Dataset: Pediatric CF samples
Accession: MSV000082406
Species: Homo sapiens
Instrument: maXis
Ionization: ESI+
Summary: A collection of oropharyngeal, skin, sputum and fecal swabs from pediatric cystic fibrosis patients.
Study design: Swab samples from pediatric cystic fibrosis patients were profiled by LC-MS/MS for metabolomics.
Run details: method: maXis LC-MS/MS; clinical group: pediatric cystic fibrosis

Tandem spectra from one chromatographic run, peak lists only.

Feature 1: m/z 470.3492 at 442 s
87.0402 (11), 89.0553 (29), 124.0774 (9), 133.0819 (100), 134.0836 (12), 175.0933 (13), 177.1098 (80), 221.1332 (14), 239.1444 (7), 261.1067 (9), 283.1743 (19), 309.1891 (11), 333.1825 (15), 459.2767 (9)

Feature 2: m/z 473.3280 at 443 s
89.0559 (19), 131.0659 (12), 133.0822 (100), 134.0857 (8), 177.1094 (69), 221.1366 (9), 283.1725 (19), 289.1594 (9), 333.1841 (16), 375.1973 (8), 377.2089 (9), 419.2226 (16), 471.1389 (18), 471.3052 (9)

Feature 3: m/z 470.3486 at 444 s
89.0541 (35), 117.0886 (14), 131.0643 (11), 133.0818 (100), 155.0955 (13), 177.1087 (77), 183.2092 (10), 221.1340 (34), 227.2289 (10), 265.1616 (12), 283.1720 (19), 289.1603 (10), 309.1854 (8), 377.2204 (13)

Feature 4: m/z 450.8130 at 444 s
89.0552 (23), 133.0821 (100), 166.0906 (10), 169.0479 (10), 173.1284 (14), 177.1101 (40), 221.1351 (18), 241.2146 (23), 283.1711 (11), 289.1592 (14), 331.1704 (9), 333.1917 (10), 377.2184 (15), 437.2342 (12)

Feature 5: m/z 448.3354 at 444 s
89.0548 (36), 133.0820 (100), 134.0832 (7), 149.0573 (8), 169.0480 (17), 173.1291 (10), 177.1074 (37), 199.1239 (8), 221.1339 (27), 283.1705 (13), 289.1627 (11), 327.1991 (7), 333.1827 (15), 445.3339 (17)

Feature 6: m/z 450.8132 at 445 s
89.0555 (29), 133.0818 (100), 173.1290 (67), 177.1103 (66), 178.1108 (20), 179.1200 (9), 221.1375 (33), 241.2121 (31), 255.2085 (26), 283.1744 (16), 289.1582 (17), 327.2299 (14), 333.1825 (22), 419.2282 (10)

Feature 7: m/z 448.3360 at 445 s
89.0562 (32), 133.0820 (100), 135.0963 (13), 151.0945 (8), 169.0443 (10), 173.1267 (23), 177.1098 (26), 221.1383 (11), 255.2131 (8), 283.1690 (9), 289.1648 (8), 353.2168 (7), 419.2231 (7), 445.3408 (20)

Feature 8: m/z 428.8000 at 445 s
85.0232 (11), 117.0873 (9), 133.0817 (24), 144.0716 (12), 165.0888 (7), 177.1091 (24), 283.1787 (11), 289.1573 (8), 324.3239 (14), 333.1902 (11), 366.2998 (20), 367.2860 (13), 377.2096 (14), 426.3535 (100)

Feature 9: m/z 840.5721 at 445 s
133.0811 (2), 134.0860 (1), 177.1098 (3), 546.3460 (1), 819.5949 (2), 836.6238 (2), 837.6218 (3), 840.5712 (100)

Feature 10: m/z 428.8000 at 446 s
85.0266 (23), 89.0558 (12), 133.0812 (28), 149.0280 (10), 175.0916 (9), 177.1084 (25), 221.1326 (12), 283.1822 (14), 289.1662 (11), 324.3310 (10), 371.2261 (9), 377.2118 (11), 426.3561 (100), 427.2975 (14)

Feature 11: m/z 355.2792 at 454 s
95.0786 (4), 105.0349 (6), 142.0692 (3), 148.0502 (4), 193.0673 (3), 205.0321 (3), 255.1317 (3), 310.1036 (3), 321.2065 (8), 338.3430 (3), 339.2182 (34), 340.2222 (4), 353.2680 (8), 355.2797 (100)

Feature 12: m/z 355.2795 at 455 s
123.0286 (3), 123.0772 (3), 127.0729 (4), 147.1111 (3), 161.9958 (5), 163.0720 (3), 201.1628 (4), 231.1125 (3), 311.1880 (6), 321.2102 (7), 339.2180 (26), 341.2166 (3), 353.2652 (4), 355.2769 (100)

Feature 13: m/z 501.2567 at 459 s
215.0410 (28), 233.0546 (4), 271.0695 (6), 327.1300 (4), 343.1252 (6), 345.1420 (8), 371.1212 (15), 389.1296 (7), 399.1866 (17), 401.2032 (11), 427.1816 (11), 445.1933 (30), 499.3720 (5), 501.2558 (100)

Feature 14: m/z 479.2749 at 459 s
89.0554 (7), 133.0817 (13), 136.9961 (38), 147.0161 (7), 155.0066 (5), 177.1088 (5), 191.0076 (23), 200.9918 (17), 219.0026 (100), 220.0070 (9), 237.0138 (10), 275.0657 (5), 283.1710 (7), 293.0754 (6)

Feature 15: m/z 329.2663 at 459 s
91.0482 (5), 95.0837 (8), 105.0290 (100), 109.0934 (5), 111.0740 (5), 121.0936 (6), 131.0692 (7), 135.1147 (11), 139.1098 (7), 149.0550 (85), 175.1465 (6), 219.2074 (7), 240.2657 (10), 327.2124 (5)

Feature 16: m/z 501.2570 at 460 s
215.0400 (29), 327.1334 (9), 343.1246 (10), 345.1386 (11), 371.1189 (25), 389.1314 (9), 399.1845 (23), 401.2043 (7), 427.1793 (20), 443.3262 (6), 445.1916 (46), 446.1958 (12), 499.3608 (6), 501.2574 (100)

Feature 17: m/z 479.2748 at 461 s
89.0543 (24), 133.0815 (60), 136.9952 (40), 163.0124 (7), 177.1093 (14), 191.0071 (25), 195.1205 (6), 200.9921 (9), 219.0026 (100), 220.0057 (5), 221.1348 (5), 237.0136 (4), 283.1720 (25), 465.3783 (8)

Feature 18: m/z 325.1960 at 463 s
81.0658 (9), 107.0728 (7), 135.1151 (8), 161.0467 (7), 184.1836 (7), 184.2058 (12), 186.2193 (100), 187.0034 (7), 187.2343 (8), 195.0643 (7), 247.1708 (7), 248.1711 (7), 309.1921 (9), 325.1950 (100)

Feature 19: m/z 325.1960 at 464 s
90.0226 (4), 107.0446 (9), 121.0601 (4), 131.0160 (6), 149.0574 (4), 184.2005 (14), 186.2178 (100), 187.2240 (5), 194.9822 (4), 205.1196 (4), 252.1213 (4), 267.0473 (4), 302.0211 (4), 325.1944 (67)

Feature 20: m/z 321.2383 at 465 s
89.0185 (100), 99.0018 (21), 99.0667 (5), 107.0487 (7), 117.0129 (7), 131.0329 (5), 145.0830 (28), 155.0669 (7), 165.0116 (4), 167.0531 (8), 185.0432 (5), 208.9884 (5), 239.0962 (5), 241.1252 (5)

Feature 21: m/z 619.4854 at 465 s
89.0183 (3), 145.0820 (25), 201.1450 (6), 219.1540 (2), 229.1395 (2), 299.2561 (2), 303.2138 (17), 304.2170 (2), 321.2367 (100), 322.2408 (18), 323.2442 (3), 325.1967 (61), 357.2466 (12), 358.2492 (5)

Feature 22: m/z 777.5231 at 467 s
355.2797 (81), 356.2826 (16), 357.2869 (2), 389.1668 (4), 445.2303 (100), 446.2322 (20), 447.2346 (3)

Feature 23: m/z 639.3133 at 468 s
269.1325 (2), 325.1961 (100), 326.1984 (14), 337.1019 (76), 338.1054 (17), 339.1080 (3), 343.2201 (4)

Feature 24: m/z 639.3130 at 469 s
89.0548 (2), 325.1963 (100), 326.2011 (13), 327.2010 (5), 337.1028 (84), 338.1073 (15), 339.1065 (4), 343.2172 (4), 356.2161 (2), 636.4109 (2)

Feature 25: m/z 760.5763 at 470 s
133.0810 (18), 141.1606 (4), 177.1088 (16), 184.0697 (65), 197.2279 (5), 377.2305 (5), 445.2296 (100), 446.2314 (24), 447.2378 (5), 461.2293 (5), 547.3268 (4), 743.5517 (5), 758.5663 (4), 760.5799 (16)

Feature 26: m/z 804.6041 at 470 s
89.0564 (21), 133.0824 (100), 175.0906 (20), 177.1100 (58), 178.1125 (26), 184.0694 (74), 221.1352 (30), 285.2771 (50), 361.2844 (24), 377.2630 (22), 503.2354 (46), 787.5731 (51), 788.5803 (32), 804.5980 (73)

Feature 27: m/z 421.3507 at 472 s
89.0554 (2), 106.9862 (2), 134.9804 (20), 135.1131 (2), 152.9912 (80), 153.9969 (4), 161.0291 (3), 162.9759 (31), 163.9780 (3), 171.0004 (3), 180.9862 (100), 198.9990 (11), 237.0444 (2)

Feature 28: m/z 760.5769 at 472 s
89.0563 (6), 133.0821 (24), 134.0849 (7), 177.1089 (13), 184.0708 (100), 185.0720 (6), 221.1358 (7), 285.2760 (7), 329.3034 (6), 377.2444 (5), 445.2291 (70), 446.2412 (10), 758.5665 (9), 760.5738 (22)

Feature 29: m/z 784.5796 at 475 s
184.0697 (76), 185.0783 (2), 355.2799 (100), 356.2845 (20), 357.2872 (2), 451.2634 (27), 452.2692 (9), 453.2680 (3), 784.5856 (8)

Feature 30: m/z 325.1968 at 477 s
110.0993 (4), 144.0816 (4), 149.0567 (8), 163.0196 (6), 163.1067 (4), 179.0010 (3), 184.2018 (15), 186.2178 (100), 187.2245 (4), 208.0470 (4), 214.8324 (4), 295.1017 (5), 308.2044 (5), 308.2931 (5)

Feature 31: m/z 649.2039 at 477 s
133.0845 (3), 149.0567 (11), 163.0725 (5), 325.1940 (2), 337.1020 (100), 338.1056 (16), 339.1074 (2), 365.1371 (5), 527.1682 (3), 647.4323 (2), 649.2020 (54)

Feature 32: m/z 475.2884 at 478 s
97.0256 (4), 123.0042 (31), 124.0049 (6), 125.0196 (4), 133.1001 (4), 141.0142 (100), 142.0157 (7), 159.0252 (40), 169.0104 (57), 187.0213 (85), 197.0062 (6), 215.0171 (14), 217.1544 (5), 225.0827 (6)

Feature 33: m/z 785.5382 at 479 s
124.9964 (3), 184.0703 (84), 185.0744 (6), 355.2791 (3), 497.2702 (100), 498.2750 (26), 499.2758 (6), 783.4892 (2)

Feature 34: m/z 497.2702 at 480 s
89.0558 (9), 99.1146 (5), 133.0829 (21), 177.1077 (15), 239.1463 (10), 261.1082 (11), 279.0580 (6), 283.1777 (6), 350.3174 (6), 395.2040 (10), 423.2079 (8), 441.2070 (29), 479.3927 (6), 497.2669 (100)

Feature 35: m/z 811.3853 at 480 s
133.0841 (7), 149.0598 (4), 184.0719 (41), 333.2772 (4), 337.1047 (10), 348.2879 (4), 355.2795 (5), 365.1241 (4), 497.2040 (5), 497.2697 (100), 498.2744 (49), 499.2705 (9), 808.5882 (4), 809.5565 (6)

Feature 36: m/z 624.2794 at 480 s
105.0289 (21), 133.0824 (11), 163.0715 (100), 164.0758 (12), 207.0647 (5), 253.0695 (4), 311.2549 (16), 312.2533 (8), 325.2002 (11), 337.1013 (74), 338.1012 (8), 393.3555 (5), 411.3583 (6), 429.3718 (6)

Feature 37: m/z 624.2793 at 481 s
105.0295 (17), 124.9966 (3), 133.0851 (3), 163.0716 (100), 164.0739 (13), 207.0585 (2), 311.2524 (13), 325.1985 (5), 337.1027 (26), 338.1078 (6), 355.2738 (2), 411.3565 (6), 429.3734 (4), 569.3156 (2)

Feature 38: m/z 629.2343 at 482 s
133.0830 (3), 149.0571 (3), 163.0720 (6), 189.0118 (3), 261.1073 (25), 262.1126 (6), 325.1949 (9), 337.1024 (3), 409.1225 (35), 410.1277 (6), 507.1966 (15), 508.1943 (6), 509.2048 (3), 629.2331 (100)

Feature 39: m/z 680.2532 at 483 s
325.1953 (4), 337.1020 (43), 338.1048 (8), 365.1330 (100), 366.1367 (19), 367.1441 (3), 677.4818 (16), 678.4824 (7)

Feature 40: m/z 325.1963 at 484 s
93.0637 (4), 97.0594 (3), 97.0959 (4), 99.0397 (7), 122.0999 (6), 125.9659 (4), 129.0717 (4), 184.2038 (28), 186.2191 (100), 211.0991 (4), 293.1071 (5), 304.2141 (3), 308.2957 (7), 309.2711 (6)

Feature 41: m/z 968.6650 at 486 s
117.0846 (16), 141.1605 (34), 177.1061 (17), 265.1788 (18), 273.2422 (15), 373.2736 (14), 376.2896 (13), 395.3602 (25), 396.3638 (22), 415.2386 (13), 615.5359 (13), 951.6379 (100), 952.6415 (71), 953.6444 (15)

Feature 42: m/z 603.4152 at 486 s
124.9947 (23), 133.0826 (49), 177.1075 (34), 221.1403 (18), 233.0769 (56), 237.2190 (28), 283.2576 (36), 284.2626 (18), 311.2574 (22), 323.1918 (41), 365.1293 (100), 366.1382 (28), 527.3099 (18), 601.4079 (42)

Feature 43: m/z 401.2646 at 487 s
123.0541 (7), 125.0257 (6), 128.0542 (6), 175.1129 (20), 193.0334 (6), 215.1702 (5), 219.1368 (11), 219.2201 (8), 270.2034 (7), 282.2805 (9), 285.1718 (9), 304.1838 (7), 335.3089 (7), 399.3055 (100)

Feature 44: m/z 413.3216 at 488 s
107.0800 (9), 121.0618 (8), 121.0987 (7), 123.1115 (8), 147.1131 (8), 149.0870 (6), 156.0877 (7), 163.1052 (10), 171.1115 (6), 181.0981 (5), 195.1357 (7), 253.1859 (6), 411.3607 (20), 413.3231 (100)

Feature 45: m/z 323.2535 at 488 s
89.0166 (14), 91.0478 (25), 109.0969 (18), 119.0849 (12), 121.0946 (13), 124.0346 (13), 136.1164 (19), 150.0614 (11), 163.0504 (12), 165.0643 (11), 186.2172 (100), 225.0635 (13), 267.1577 (17), 321.1879 (13)

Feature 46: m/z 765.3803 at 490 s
177.1090 (3), 184.0706 (7), 337.1025 (27), 338.1075 (6), 451.2652 (100), 452.2708 (19), 453.2688 (4)

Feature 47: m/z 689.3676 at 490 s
154.0809 (2), 177.1088 (2), 337.1024 (100), 338.1058 (17), 339.1166 (3), 347.2534 (4), 365.1353 (17), 366.1356 (3), 375.2477 (9), 451.2651 (8), 452.2686 (4), 510.4148 (4), 511.4184 (3), 687.4213 (5)

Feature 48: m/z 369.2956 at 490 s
81.0676 (11), 91.0485 (7), 96.0365 (9), 113.0612 (7), 135.1080 (7), 135.1258 (8), 139.1071 (9), 147.1140 (9), 152.9594 (9), 153.0374 (9), 256.3021 (15), 289.2483 (9), 325.2651 (7), 369.2950 (100)

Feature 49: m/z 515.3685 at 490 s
179.1021 (15), 287.2081 (18), 303.1825 (42), 304.1864 (18), 305.2162 (100), 306.2200 (32), 307.2135 (19), 347.2222 (16), 397.2759 (16), 399.2878 (42), 483.3449 (18), 497.3503 (19), 513.3561 (36), 515.3724 (65)

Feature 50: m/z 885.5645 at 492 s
133.0833 (3), 143.1058 (3), 153.0527 (3), 204.0814 (3), 219.1784 (3), 222.8793 (3), 330.7327 (3), 369.3001 (4), 436.3081 (3), 551.2857 (3), 571.3021 (3), 864.5886 (8), 883.5101 (3), 885.5641 (100)

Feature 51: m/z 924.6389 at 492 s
141.1624 (7), 185.1826 (4), 221.1346 (4), 229.2134 (6), 301.0998 (3), 314.2706 (3), 597.4179 (3), 598.4457 (3), 647.4614 (3), 907.6096 (35), 908.6127 (17), 909.6202 (8), 922.0075 (100), 923.0110 (29)

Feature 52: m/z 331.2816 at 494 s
95.0809 (5), 97.0598 (2), 97.0969 (3), 105.0288 (91), 106.0311 (6), 109.0954 (3), 110.9683 (2), 149.0559 (100), 150.0594 (11)

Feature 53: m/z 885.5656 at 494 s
147.1098 (3), 273.0839 (3), 297.1789 (3), 367.1054 (3), 369.3427 (3), 411.3556 (3), 506.3555 (3), 511.3367 (4), 533.3690 (3), 571.3143 (3), 655.4420 (3), 864.5719 (8), 865.5945 (7), 885.5624 (100)

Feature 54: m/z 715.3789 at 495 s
337.1019 (100), 338.1042 (18), 401.2631 (11), 402.2673 (3)

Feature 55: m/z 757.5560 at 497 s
184.0702 (23), 377.2624 (3), 379.2780 (6), 401.2639 (100), 402.2661 (22), 403.2702 (3), 754.4935 (2)

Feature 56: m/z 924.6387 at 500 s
133.0796 (5), 185.1860 (4), 229.2158 (9), 273.2401 (8), 337.2712 (6), 429.2639 (4), 567.3674 (5), 571.2349 (4), 635.3734 (7), 907.6101 (58), 908.6190 (24), 909.6134 (8), 922.0112 (100), 923.0154 (23)

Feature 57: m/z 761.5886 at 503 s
184.0698 (20), 377.2625 (3), 379.2809 (5), 405.2950 (100), 406.2997 (22), 407.3028 (5)

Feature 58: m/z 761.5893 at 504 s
184.0697 (43), 185.0714 (2), 377.2620 (16), 378.2690 (4), 379.2769 (15), 380.2834 (3), 401.2632 (4), 402.2686 (3), 405.2946 (100), 406.2964 (23), 407.2991 (4), 758.5679 (5)

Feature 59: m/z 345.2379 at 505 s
81.0648 (12), 89.0555 (7), 105.0058 (8), 105.0294 (100), 105.0514 (12), 105.0663 (8), 106.0309 (14), 109.0979 (17), 133.0994 (9), 149.1259 (10), 163.0738 (55), 164.0728 (7), 165.1394 (9), 325.7069 (7)

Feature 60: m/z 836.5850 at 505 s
141.1586 (23), 184.0698 (12), 365.1331 (30), 366.1322 (11), 371.2176 (10), 379.2807 (10), 459.2725 (14), 477.3353 (51), 478.3424 (17), 479.3491 (41), 495.2534 (15), 523.2967 (21), 819.5535 (100), 820.5569 (41)
